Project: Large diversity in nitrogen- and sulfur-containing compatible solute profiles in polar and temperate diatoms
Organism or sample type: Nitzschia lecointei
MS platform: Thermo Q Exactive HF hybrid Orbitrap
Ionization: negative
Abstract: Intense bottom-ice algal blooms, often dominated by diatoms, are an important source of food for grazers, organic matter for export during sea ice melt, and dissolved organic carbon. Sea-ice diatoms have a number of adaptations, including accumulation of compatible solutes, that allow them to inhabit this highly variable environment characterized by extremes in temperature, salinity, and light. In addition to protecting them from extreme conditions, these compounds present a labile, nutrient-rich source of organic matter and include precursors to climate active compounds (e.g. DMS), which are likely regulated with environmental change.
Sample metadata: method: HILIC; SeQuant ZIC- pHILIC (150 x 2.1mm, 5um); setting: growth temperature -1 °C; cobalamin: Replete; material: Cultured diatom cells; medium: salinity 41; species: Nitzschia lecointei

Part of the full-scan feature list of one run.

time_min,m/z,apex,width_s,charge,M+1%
0.14,60.008,4.8e6,11,-,-
0.14,114.935,7.5e5,50,-,-
0.16,283.265,1.3e6,161,1,26
0.17,212.075,7.0e7,477,-,-
0.17,214.071,3.0e6,249,1,12
0.17,94.979,2.7e6,6,-,-
0.23,156.012,1.2e7,123,1,7
0.27,61.987,6.0e6,30,-,-
0.27,60.983,1.2e6,25,-,-
0.28,60.983,1.1e6,13,-,-
0.30,61.001,8.6e5,7,-,-
0.36,106.040,1.0e7,5,1,5
0.36,107.035,1.7e6,6,-,-
0.36,132.056,1.2e6,5,-,-
0.54,61.001,1.4e6,19,-,-
0.58,106.040,6.3e6,7,-,-
0.58,83.024,2.3e6,6,-,-
0.58,107.035,1.1e6,8,-,-
0.58,91.029,9.4e5,8,-,-
0.63,60.983,1.2e6,13,-,-
0.71,94.979,3.4e6,36,-,-
0.81,61.987,5.2e6,20,-,-
0.81,60.983,1.2e6,13,-,-
0.84,132.056,8.1e5,6,-,-
0.93,106.040,1.3e7,4,1,5
0.93,83.024,2.7e6,4,-,-
0.93,65.013,2.3e6,4,-,-
0.93,109.040,2.2e6,4,-,-
0.93,107.035,2.0e6,4,-,-
0.93,91.029,1.7e6,4,-,-
0.93,82.040,1.5e6,4,-,-
0.93,132.056,1.3e6,4,-,-
0.93,145.051,1.0e6,5,-,-
0.93,92.024,1.0e6,4,-,-
0.93,120.056,7.8e5,4,-,-
0.93,81.045,7.4e5,4,-,-
1.06,60.982,8.8e5,4,-,-
1.10,107.035,1.3e6,8,-,-
1.15,94.979,3.6e6,26,-,-
1.15,60.983,1.2e6,20,-,-
1.18,61.987,5.3e6,7,-,-
1.27,109.040,8.2e5,16,-,-
1.37,60.983,1.0e6,12,-,-
1.44,60.983,1.1e6,9,-,-
1.49,61.001,1.3e6,97,-,-
1.50,94.979,3.5e6,42,-,-
1.54,106.040,5.6e6,5,-,-
1.54,107.035,1.1e6,4,-,-
1.55,61.987,5.1e6,13,-,-
1.55,60.967,8.6e5,8,-,-
1.57,60.983,1.2e6,15,-,-
1.63,106.040,9.4e6,4,1,5
1.63,83.024,2.6e6,4,-,-
1.63,107.035,1.7e6,5,-,-
1.63,109.040,1.6e6,4,-,-
1.63,82.040,1.5e6,4,-,-
1.63,91.029,1.3e6,4,-,-
1.63,65.013,1.1e6,8,-,-
1.63,132.056,9.1e5,4,-,-
1.63,92.024,7.7e5,5,-,-
1.63,145.051,7.5e5,11,-,-
1.66,477.305,3.5e6,7,1,31
1.66,566.389,2.6e6,7,1,31
1.68,325.185,1.3e6,8,1,21
1.68,265.148,7.3e5,8,-,-
1.69,311.169,1.9e6,7,1,17
1.69,297.153,1.4e6,6,1,19
1.77,255.233,1.4e6,156,-,-
1.77,60.983,1.2e6,28,-,-
1.77,665.395,9.3e5,6,1,38
1.79,61.987,5.2e6,18,-,-
1.79,315.197,2.2e6,7,1,19
1.80,247.170,7.0e7,7,1,17
1.80,249.186,4.0e6,6,1,23
1.80,325.202,8.6e5,8,1,21
1.82,317.213,4.1e6,6,1,22
1.82,227.202,8.3e5,7,1,13
1.85,199.170,1.7e7,6,1,12
1.85,333.208,1.1e7,8,1,24
1.86,261.150,8.3e5,7,1,15
1.88,575.254,2.1e6,6,1,30
1.88,83.024,1.3e6,6,-,-
1.89,337.239,3.1e6,9,1,24
1.89,349.202,3.1e6,11,1,20
1.92,61.987,4.6e6,4,-,-
1.94,171.138,2.4e6,12,1,8
1.94,116.927,2.3e6,26,-,-
1.94,311.187,2.1e6,7,1,18
1.94,263.166,1.8e6,7,1,16
1.97,172.138,2.9e6,6,1,10
2.00,157.123,5.0e6,7,1,11
2.00,279.161,8.7e5,9,1,28
2.03,213.078,7.4e6,254,-,-
2.03,365.197,1.4e6,10,1,22
2.03,309.208,9.0e5,14,-,-
2.04,143.107,1.8e6,3,1,15
2.07,143.107,2.8e6,5,1,10
2.10,106.040,7.7e6,5,1,6
2.10,107.035,1.5e6,5,-,-
2.10,60.983,1.2e6,10,-,-
